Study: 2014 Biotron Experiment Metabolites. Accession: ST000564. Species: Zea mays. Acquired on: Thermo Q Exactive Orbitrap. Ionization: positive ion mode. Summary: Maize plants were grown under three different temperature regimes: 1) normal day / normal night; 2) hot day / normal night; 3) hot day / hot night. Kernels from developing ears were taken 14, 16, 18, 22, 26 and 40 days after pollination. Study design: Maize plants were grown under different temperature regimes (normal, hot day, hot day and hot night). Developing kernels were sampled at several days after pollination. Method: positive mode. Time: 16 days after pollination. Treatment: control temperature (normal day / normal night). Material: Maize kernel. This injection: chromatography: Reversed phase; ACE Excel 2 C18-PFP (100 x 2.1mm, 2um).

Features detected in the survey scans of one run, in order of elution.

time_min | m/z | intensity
13.23 | 209.1540 | 2.2e5
13.23 | 295.2283 | 2.0e5
13.23 | 287.6337 | 5.7e4
13.24 | 141.0912 | 8.8e4
13.24 | 174.0682 | 8.2e4
13.24 | 293.2109 | 8.0e4
13.26 | 239.1287 | 3.8e5
13.26 | 295.1907 | 1.9e5
13.26 | 316.2246 | 1.4e5
13.26 | 615.5012 | 8.1e4
13.27 | 89.5073 | 3.1e5
13.27 | 90.5074 | 1.0e5
13.27 | 302.3054 | 6.8e4
13.28 | 217.1226 | 8.6e4
13.28 | 91.0283 | 8.3e4
13.30 | 280.2642 | 2.7e5
13.30 | 197.1538 | 6.7e4
13.31 | 320.2578 | 2.2e5
13.31 | 73.5325 | 6.6e4
13.31 | 247.2058 | 4.8e4
13.32 | 249.2214 | 1.6e5
13.32 | 353.2684 | 9.5e4
13.32 | 292.2249 | 6.2e4
13.32 | 537.3049 | 6.0e4
13.33 | 237.1853 | 1.0e5
13.33 | 270.2428 | 5.4e4
13.34 | 215.2199 | 6.5e4
13.36 | 287.6336 | 2.3e5
13.36 | 610.3128 | 1.3e5
13.36 | 90.5073 | 1.1e5
13.36 | 288.6335 | 7.0e4
13.37 | 334.2350 | 2.8e5
13.37 | 294.2441 | 1.7e5
13.37 | 83.0412 | 1.2e5
13.37 | 300.2910 | 8.7e4
13.37 | 539.3131 | 6.5e4
13.37 | 336.2524 | 5.0e4
13.37 | 558.2963 | 5.0e4
13.38 | 454.2932 | 2.2e5
13.38 | 84.0582 | 2.2e5
13.38 | 315.2532 | 1.1e5
13.39 | 297.2425 | 1.6e5
13.39 | 337.2347 | 6.3e4
13.41 | 83.0810 | 1.3e5
13.43 | 104.0309 | 2.8e5
13.44 | 214.2169 | 4.9e5
13.44 | 255.2318 | 7.3e4
13.44 | 315.1960 | 5.5e4
13.46 | 269.2115 | 3.4e5
13.46 | 193.1229 | 5.2e4
13.47 | 141.0721 | 9.2e4
13.47 | 421.2231 | 5.3e4
13.48 | 435.2330 | 7.2e4
13.48 | 362.2668 | 5.3e4
13.49 | 313.2741 | 2.1e5
13.50 | 231.2114 | 1.1e5
13.50 | 292.2246 | 1.0e5
13.50 | 267.1722 | 7.0e4
13.50 | 270.2429 | 5.6e4
13.52 | 167.0708 | 3.4e5
13.52 | 83.0823 | 1.0e5
13.57 | 267.1369 | 9.0e4
13.58 | 476.2763 | 2.7e5
13.58 | 287.6500 | 8.7e4
13.58 | 102.0689 | 5.2e4
13.59 | 412.7793 | 1.9e5
13.59 | 215.1645 | 1.3e5
13.59 | 127.1123 | 1.2e5
13.60 | 459.3556 | 6.0e4
13.63 | 84.0583 | 2.0e5
13.63 | 507.2684 | 1.4e5
13.64 | 155.1068 | 9.4e4
13.64 | 372.3480 | 7.3e4
13.65 | 279.1594 | 3.5e5
13.65 | 335.2199 | 2.6e5
13.65 | 485.2898 | 2.4e5
13.65 | 149.0236 | 1.8e5
13.65 | 167.0338 | 1.6e5
13.65 | 311.2229 | 1.5e5
13.65 | 249.1857 | 1.3e5
13.65 | 394.3307 | 1.3e5
13.65 | 467.3194 | 1.3e5
13.65 | 467.2765 | 1.1e5
13.65 | 357.2612 | 4.8e4
13.66 | 337.2754 | 1.9e5
13.66 | 90.5074 | 1.0e5
13.66 | 413.2819 | 1.0e5
13.68 | 333.2032 | 1.1e5
13.68 | 302.3057 | 1.0e5
13.68 | 539.3200 | 1.0e5
13.68 | 789.6196 | 9.1e4
13.68 | 315.1236 | 7.4e4
13.68 | 534.3637 | 5.3e4
13.69 | 149.0599 | 2.3e5
13.69 | 308.2807 | 1.4e5
13.70 | 313.2356 | 4.0e5
13.70 | 307.2258 | 1.2e5
13.70 | 291.2536 | 9.4e4
13.70 | 285.2428 | 5.7e4
13.71 | 84.0583 | 2.2e5
13.71 | 457.2333 | 1.4e5
13.71 | 292.2247 | 1.1e5
13.71 | 279.2324 | 1.1e5
13.71 | 270.2431 | 8.8e4
13.71 | 272.2947 | 6.6e4
13.71 | 172.1338 | 5.4e4
13.74 | 457.3030 | 3.7e5
13.74 | 435.2532 | 2.3e5
13.74 | 499.3161 | 1.4e5
13.74 | 417.2424 | 1.2e5
13.75 | 480.3091 | 1.1e5
13.75 | 444.3080 | 9.7e4
13.78 | 269.2090 | 3.8e5
13.78 | 101.0448 | 5.3e4
13.79 | 247.2274 | 2.9e5
13.80 | 170.0966 | 1.5e5
13.80 | 362.2662 | 5.9e4
13.81 | 176.1395 | 8.8e4
13.81 | 251.1281 | 6.0e4
13.82 | 331.2354 | 7.4e4
13.82 | 159.1382 | 6.0e4
13.84 | 288.1604 | 2.2e5
13.84 | 84.0581 | 2.2e5
13.84 | 316.2855 | 1.2e5
13.84 | 309.2536 | 7.8e4
13.84 | 267.6461 | 6.0e4
13.85 | 354.3129 | 4.5e5
13.85 | 539.3194 | 1.8e5
13.85 | 355.2857 | 1.6e5
13.85 | 334.2147 | 1.2e5
13.85 | 586.3114 | 7.0e4
13.85 | 394.3302 | 5.6e4
13.85 | 372.3477 | 5.4e4
13.86 | 83.0414 | 1.6e5
13.86 | 90.5073 | 1.3e5
13.86 | 534.3637 | 1.2e5
13.86 | 281.2480 | 8.7e4
13.86 | 263.2375 | 6.8e4
13.86 | 341.3169 | 6.2e4
13.87 | 271.2274 | 2.1e5
13.87 | 211.2063 | 5.9e4
13.89 | 84.0582 | 2.1e5
13.90 | 251.0706 | 8.0e4
13.90 | 101.0663 | 6.2e4
13.90 | 339.1575 | 5.2e4
13.90 | 103.0757 | 5.0e4
13.91 | 240.2321 | 2.5e5
13.91 | 279.1018 | 1.8e5
13.91 | 291.1944 | 9.6e4
13.95 | 89.5073 | 4.4e5
13.96 | 204.1384 | 2.6e5
13.96 | 311.2226 | 1.1e5
13.96 | 333.2030 | 5.8e4
13.97 | 90.5073 | 1.2e5
13.97 | 83.0825 | 1.1e5
13.97 | 331.2360 | 8.0e4
13.99 | 89.5074 | 4.1e5
13.99 | 309.2539 | 7.5e4
14.01 | 373.2729 | 8.4e4
14.01 | 334.2147 | 7.7e4
14.01 | 355.3141 | 6.1e4
14.03 | 81.5211 | 6.5e5
14.03 | 270.2428 | 8.7e4
14.03 | 445.2557 | 8.4e4
14.03 | 296.2324 | 7.8e4
14.03 | 405.2632 | 5.0e4
14.03 | 292.2256 | 4.9e4
14.04 | 522.3561 | 5.2e5
14.04 | 84.0583 | 2.3e5
14.04 | 445.3358 | 9.7e4
14.04 | 544.3375 | 9.4e4
14.04 | 235.1696 | 8.4e4
14.05 | 209.1545 | 1.9e5
14.05 | 83.0411 | 1.4e5
14.05 | 221.1541 | 7.8e4
14.05 | 243.1364 | 7.7e4
14.05 | 258.2796 | 7.2e4
14.06 | 308.0895 | 1.9e5
14.07 | 255.2319 | 8.1e4
14.09 | 226.2166 | 6.8e4
14.11 | 272.2589 | 1.2e5
14.15 | 156.0427 | 1.4e5
14.16 | 269.2119 | 2.1e5
14.16 | 390.2995 | 7.1e4
14.16 | 229.0873 | 6.0e4
14.18 | 191.0862 | 7.7e4
14.18 | 388.2826 | 7.3e4
14.20 | 89.5073 | 5.3e5
14.20 | 130.0502 | 5.6e4
14.20 | 280.2359 | 5.4e4
14.22 | 308.2219 | 5.4e4
14.25 | 634.4532 | 1.0e5
14.26 | 295.2282 | 3.5e5
14.26 | 249.1857 | 1.5e5
14.26 | 678.4794 | 6.9e4
14.26 | 324.2908 | 6.2e4
14.26 | 346.2733 | 5.8e4
14.27 | 90.5074 | 1.4e5
14.27 | 271.2276 | 1.4e5
14.27 | 363.2201 | 1.3e5
